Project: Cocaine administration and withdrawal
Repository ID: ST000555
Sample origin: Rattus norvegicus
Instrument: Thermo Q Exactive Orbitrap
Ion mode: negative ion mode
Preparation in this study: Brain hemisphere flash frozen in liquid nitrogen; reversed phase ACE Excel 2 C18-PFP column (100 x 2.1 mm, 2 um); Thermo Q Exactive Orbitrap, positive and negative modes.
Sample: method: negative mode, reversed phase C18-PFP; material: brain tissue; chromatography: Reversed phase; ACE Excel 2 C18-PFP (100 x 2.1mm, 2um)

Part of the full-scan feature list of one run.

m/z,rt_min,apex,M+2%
638.9,3.06,1.7e4,-
796.0,3.06,1.0e4,-
819.3,3.06,9.5e3,-
287.2,3.06,9.1e3,-
363.0,3.06,8.4e3,-
559.0,3.07,3.6e4,-
224.1,3.07,2.5e4,-
575.2,3.07,1.5e4,26
348.8,3.07,1.5e4,-
818.6,3.07,1.3e4,-
841.0,3.07,1.2e4,-
305.1,3.07,1.1e4,-
820.8,3.07,8.0e3,-
281.1,3.07,7.9e3,-
280.1,3.07,6.8e3,-
759.0,3.07,6.8e3,-
927.0,3.07,6.2e3,-
470.2,3.08,1.0e4,-
494.1,3.09,1.0e4,-
558.2,3.09,8.6e3,-
909.7,3.10,1.4e4,-
667.3,3.10,1.2e4,-
545.0,3.10,6.8e3,-
666.7,3.11,2.7e4,-
889.0,3.11,1.4e4,-
539.1,3.11,8.0e3,-
432.3,3.11,6.3e3,-
228.1,3.11,4.0e4,-
619.4,3.11,2.8e4,21
789.9,3.11,1.9e4,-
225.1,3.11,1.4e4,-
632.8,3.11,1.3e4,-
473.3,3.11,6.7e3,-
326.1,3.11,6.6e3,-
507.0,3.12,3.6e4,-
627.7,3.12,3.6e4,-
754.0,3.12,3.5e4,-
752.0,3.12,3.3e4,-
511.0,3.12,3.1e4,17
998.7,3.12,3.0e4,-
756.0,3.12,2.1e4,26
773.8,3.12,1.9e4,-
791.9,3.12,1.7e4,-
996.7,3.12,1.7e4,-
414.2,3.12,1.5e4,-
470.7,3.12,1.5e4,-
792.8,3.12,1.4e4,-
229.2,3.12,1.3e4,-
369.2,3.12,1.1e4,-
385.2,3.12,9.8e3,-
585.3,3.12,8.5e3,-
743.0,3.12,8.5e3,-
593.4,3.12,7.7e3,-
388.1,3.12,6.8e3,-
190.1,3.12,6.5e3,-
914.9,3.12,6.2e3,-
328.0,3.12,6.0e3,-
630.8,3.13,2.0e4,-
775.8,3.13,1.6e4,-
527.0,3.13,1.3e4,-
771.8,3.13,1.1e4,-
750.1,3.13,1.0e4,-
367.4,3.13,9.7e3,-
657.9,3.13,9.3e3,-
235.1,3.13,9.1e3,-
700.2,3.13,8.2e3,-
788.0,3.13,8.0e3,-
562.4,3.13,6.1e3,-
702.8,3.14,1.6e4,-
701.9,3.14,1.0e4,-
795.0,3.14,9.0e3,-
325.8,3.14,8.5e3,-
796.1,3.14,7.6e3,-
300.2,3.14,6.7e3,-
973.3,3.14,6.1e3,-
550.2,3.14,7.0e3,-
500.2,3.15,6.6e3,-
458.1,3.16,1.5e4,-
223.2,3.17,6.7e3,-
605.1,3.17,9.6e3,-
431.2,3.18,4.1e4,-
717.4,3.18,7.8e3,-
361.1,3.18,6.3e3,-
988.8,3.19,1.9e4,-
537.3,3.19,9.0e3,-
740.1,3.21,6.7e3,-
961.6,3.22,2.5e4,-
285.2,3.22,9.7e3,-
488.2,3.22,1.6e4,-
505.3,3.22,8.3e3,-
972.6,3.22,7.2e3,-
962.0,3.23,1.8e4,-
376.1,3.24,9.4e3,-
320.0,3.25,8.5e3,-
391.2,3.25,6.2e3,-
458.2,3.26,1.7e4,18
967.2,3.26,1.5e4,-
695.1,3.26,1.1e4,-
796.2,3.26,8.6e3,-
346.2,3.26,8.3e3,-
190.0,3.26,7.8e3,-
797.1,3.26,7.1e3,-
746.8,3.26,7.0e3,-
749.2,3.26,6.3e3,-
675.0,3.27,4.8e4,13
359.1,3.27,2.3e4,-
294.2,3.28,6.5e3,-
197.0,3.29,1.3e4,-
390.2,3.29,9.4e3,-
897.1,3.29,6.1e3,-
341.2,3.29,9.0e3,-
616.4,3.30,8.7e3,-
322.3,3.30,7.6e3,-
333.1,3.31,1.2e4,-
822.6,3.31,8.9e3,-
476.3,3.32,1.8e4,-
240.0,3.32,1.0e4,-
243.1,3.32,9.3e3,-
407.2,3.32,9.1e3,-
708.6,3.34,1.4e4,-
850.8,3.34,9.1e3,-
870.3,3.34,7.4e3,-
637.9,3.34,7.3e3,-
658.5,3.34,6.8e3,-
999.4,3.34,6.7e3,-
304.2,3.35,2.9e4,10
988.2,3.35,2.5e4,21
405.3,3.35,8.8e3,-
893.7,3.35,8.2e3,-
326.1,3.35,8.1e3,-
350.1,3.36,3.0e4,11
359.3,3.36,8.1e3,-
279.1,3.36,7.8e3,-
372.2,3.36,7.8e3,-
493.3,3.36,7.2e3,-
894.2,3.36,6.2e3,-
409.3,3.38,3.0e4,-
292.2,3.38,1.7e4,20
190.1,3.38,9.4e3,-
429.2,3.38,7.0e3,-
796.8,3.38,7.0e3,-
481.2,3.38,6.1e3,-
213.1,3.38,8.8e3,-
727.2,3.39,1.2e4,-
935.2,3.39,1.0e4,-
633.5,3.39,9.5e3,-
605.0,3.40,1.7e4,-
322.2,3.40,8.3e3,-
335.2,3.41,3.8e4,12
488.2,3.41,1.6e4,-
721.1,3.41,1.4e4,-
664.6,3.41,1.1e4,-
540.3,3.41,7.1e3,-
788.3,3.41,1.7e4,-
787.4,3.41,1.2e4,-
931.0,3.41,8.3e3,-
924.4,3.41,6.2e3,-
787.7,3.42,3.2e4,-
281.2,3.42,1.8e4,-
798.6,3.42,8.3e3,-
903.5,3.42,7.0e3,-
783.8,3.43,3.1e4,-
931.7,3.43,7.6e3,-
783.1,3.44,4.9e4,-
324.3,3.44,1.8e4,-
902.8,3.44,1.1e4,-
794.3,3.44,8.1e3,-
916.9,3.44,6.5e3,-
419.4,3.45,6.1e3,-
952.1,3.46,2.4e4,-
866.5,3.46,1.7e4,-
381.2,3.46,1.1e4,-
990.4,3.46,1.0e4,-
925.1,3.46,9.0e3,-
947.7,3.46,8.4e3,-
906.5,3.46,8.0e3,-
850.8,3.46,7.8e3,-
596.6,3.46,2.6e4,-
936.7,3.46,2.3e4,-
433.2,3.46,1.0e4,-
809.5,3.46,9.3e3,-
979.1,3.46,8.3e3,-
951.8,3.46,6.3e3,-
836.6,3.47,2.8e4,-
955.9,3.47,1.2e4,-
443.2,3.47,7.0e3,-
263.2,3.47,6.6e3,-
493.3,3.48,1.0e4,-
698.8,3.48,7.2e3,-
386.3,3.49,1.1e4,-
995.8,3.50,2.7e4,-
663.7,3.50,6.3e3,-
848.7,3.51,1.6e4,-
467.1,3.51,1.6e4,13
870.3,3.51,1.3e4,-
823.8,3.51,7.6e3,-
812.5,3.51,1.4e4,-
195.1,3.51,1.1e4,-
903.4,3.51,6.9e3,-
375.1,3.52,1.7e4,-
708.5,3.53,9.1e3,-
415.2,3.53,7.5e3,-
872.5,3.54,1.1e4,-
820.1,3.54,7.9e3,-
942.1,3.54,6.9e3,-
377.2,3.55,1.1e4,-
974.5,3.55,7.0e3,-
431.3,3.55,6.3e3,-
921.9,3.55,7.5e3,-
969.0,3.55,6.1e3,-
375.1,3.57,1.5e4,-
960.0,3.57,1.4e4,-
944.6,3.57,9.3e3,-
959.6,3.58,2.0e4,-
944.0,3.58,1.1e4,-
844.0,3.58,6.1e3,-
372.2,3.59,6.5e3,-
527.1,3.59,2.5e4,-
487.4,3.59,1.9e4,-
473.3,3.59,1.7e4,-
489.4,3.59,6.8e3,-
888.7,3.59,6.3e3,-
301.2,3.60,1.0e4,-
959.1,3.60,6.8e3,-
909.0,3.61,1.2e4,-
457.2,3.62,3.4e4,14
880.2,3.62,8.5e3,-
865.1,3.63,1.6e4,-
653.9,3.64,1.0e4,-
847.1,3.64,6.3e3,-
794.7,3.64,3.5e4,-
995.3,3.64,1.4e4,-
805.6,3.64,1.1e4,-
741.9,3.64,8.0e3,-
718.7,3.64,6.6e3,-
912.5,3.64,6.1e3,-
742.3,3.65,7.6e3,-
898.3,3.65,6.8e3,-
648.3,3.65,6.5e3,-
410.3,3.66,3.2e4,-
411.3,3.66,1.7e4,20
927.4,3.67,2.1e4,-
836.6,3.67,1.6e4,-
981.2,3.67,1.3e4,-
937.7,3.67,1.1e4,28
221.0,3.67,6.1e3,-
903.4,3.68,2.8e4,-
926.7,3.68,2.5e4,30
917.4,3.68,1.4e4,-
428.3,3.68,8.8e3,-
979.3,3.68,7.6e3,-
587.3,3.68,7.4e3,-
143.1,3.69,1.5e4,-
934.3,3.69,9.6e3,-
837.1,3.69,8.2e3,-
408.3,3.69,7.5e3,-
243.2,3.69,6.6e3,-
986.4,3.69,6.5e3,-
933.7,3.69,1.7e4,-
405.3,3.69,9.6e3,-
669.1,3.69,9.3e3,-
575.4,3.69,6.9e3,-
968.5,3.69,6.8e3,-
197.0,3.69,6.4e3,-
944.7,3.69,6.3e3,-
345.2,3.70,1.2e4,-
879.3,3.73,2.7e4,-
890.2,3.74,9.3e3,-
906.0,3.74,7.3e3,-
589.4,3.74,7.1e3,-
846.5,3.74,6.3e3,-
257.2,3.74,5.1e4,4
589.1,3.74,7.6e3,-
362.1,3.74,6.1e3,-
241.1,3.75,2.6e4,-
905.3,3.75,1.4e4,-
364.2,3.75,8.1e3,-
815.5,3.76,1.0e4,-
872.7,3.78,8.8e3,-
970.9,3.78,8.3e3,-
969.0,3.79,4.9e4,-
850.7,3.79,1.5e4,-
872.1,3.79,1.4e4,-
387.2,3.79,9.0e3,-
883.5,3.79,6.9e3,-
981.5,3.79,1.9e4,-
995.8,3.79,1.2e4,-
985.8,3.79,1.2e4,-
941.0,3.79,8.1e3,-
329.2,3.79,7.4e3,-
330.2,3.79,6.7e3,-
991.2,3.80,2.1e4,-
982.0,3.80,1.6e4,-
985.4,3.81,1.4e4,-
869.6,3.81,1.2e4,-
789.5,3.81,1.1e4,28
994.8,3.81,7.4e3,-
936.7,3.82,7.4e3,-
228.2,3.83,2.1e4,-
479.2,3.83,1.6e4,23
843.4,3.83,9.2e3,-
936.1,3.83,6.5e3,-
501.2,3.83,6.4e3,-
281.2,3.84,1.5e4,-
900.6,3.84,1.3e4,-
494.1,3.85,1.1e4,-
249.1,3.85,7.0e3,-
439.3,3.85,6.2e3,-
364.3,3.85,1.2e4,17
601.3,3.85,7.6e3,-
999.5,3.86,2.5e4,-
363.2,3.86,8.2e3,-
570.3,3.87,2.0e4,19
317.2,3.87,1.4e4,18
808.5,3.87,8.5e3,-
346.1,3.88,1.6e4,-
477.4,3.89,2.5e4,-
307.1,3.89,9.5e3,-
499.3,3.89,8.6e3,-
513.3,3.89,1.0e4,-
411.3,3.90,6.8e3,-
250.8,3.91,9.3e3,-
269.1,3.92,3.2e4,-
150.1,3.92,6.6e3,-
483.3,3.93,9.9e3,-
228.2,3.93,8.5e3,-
852.3,3.93,1.0e4,-
393.3,3.96,7.5e3,-
991.8,3.97,4.8e4,16
265.1,3.97,1.3e4,-
242.2,3.97,1.2e4,-
274.2,3.98,9.0e3,-
896.0,3.99,7.2e3,-
298.2,4.00,1.1e4,-
444.3,4.00,9.0e3,-
557.4,4.01,2.3e4,19
680.5,4.03,1.0e4,-
282.2,4.03,8.8e3,-
940.7,4.04,1.3e4,-
313.1,4.04,7.3e3,-
939.6,4.04,6.4e3,-
883.5,4.04,6.0e3,-
332.1,4.04,3.3e4,14
940.0,4.04,7.7e3,-
791.8,4.04,6.4e3,-
442.3,4.05,1.4e4,-
413.3,4.06,8.1e3,-
927.4,4.06,6.5e3,-
191.1,4.06,6.4e3,-
250.1,4.06,6.1e3,-
253.1,4.07,1.1e4,-
377.2,4.07,7.6e3,-
155.2,4.07,1.7e4,-
862.1,4.07,7.2e3,17
851.0,4.08,2.2e4,-
410.3,4.08,1.6e4,-
914.3,4.08,9.7e3,-
983.7,4.08,7.6e3,-
984.3,4.09,1.5e4,-
271.2,4.09,1.5e4,-
313.2,4.09,8.9e3,-
614.8,4.10,1.4e4,-
328.2,4.10,9.6e3,-
637.2,4.10,9.1e3,-
321.1,4.11,1.2e4,-
592.9,4.11,1.1e4,-
571.2,4.11,7.5e3,-
531.3,4.11,3.4e4,13
274.1,4.11,1.5e4,-
557.4,4.11,1.0e4,-
444.3,4.12,3.4e4,-
770.9,4.12,7.9e3,-
815.1,4.12,7.0e3,-
594.3,4.13,1.9e4,-
141.1,4.13,1.5e4,-
145.1,4.13,1.3e4,-
305.2,4.13,1.2e4,-
442.3,4.13,9.6e3,-
793.0,4.13,8.4e3,-
544.2,4.13,8.3e3,-
616.2,4.13,8.2e3,-
939.3,4.13,7.5e3,-
815.5,4.13,6.3e3,-
296.5,4.14,1.3e4,-
388.8,4.14,7.6e3,-
916.4,4.14,6.9e3,-
294.1,4.14,6.9e3,-
974.4,4.15,9.8e3,-
127.1,4.15,9.7e3,-
938.7,4.15,8.3e3,-
332.2,4.15,7.2e3,-
410.3,4.15,2.3e4,-
905.6,4.15,1.4e4,-
978.5,4.16,9.9e3,-
480.8,4.17,1.4e4,-
466.3,4.17,9.7e3,-
502.3,4.17,6.0e3,-
809.3,4.18,1.2e4,-
831.3,4.18,6.8e3,-
853.1,4.18,6.1e3,-
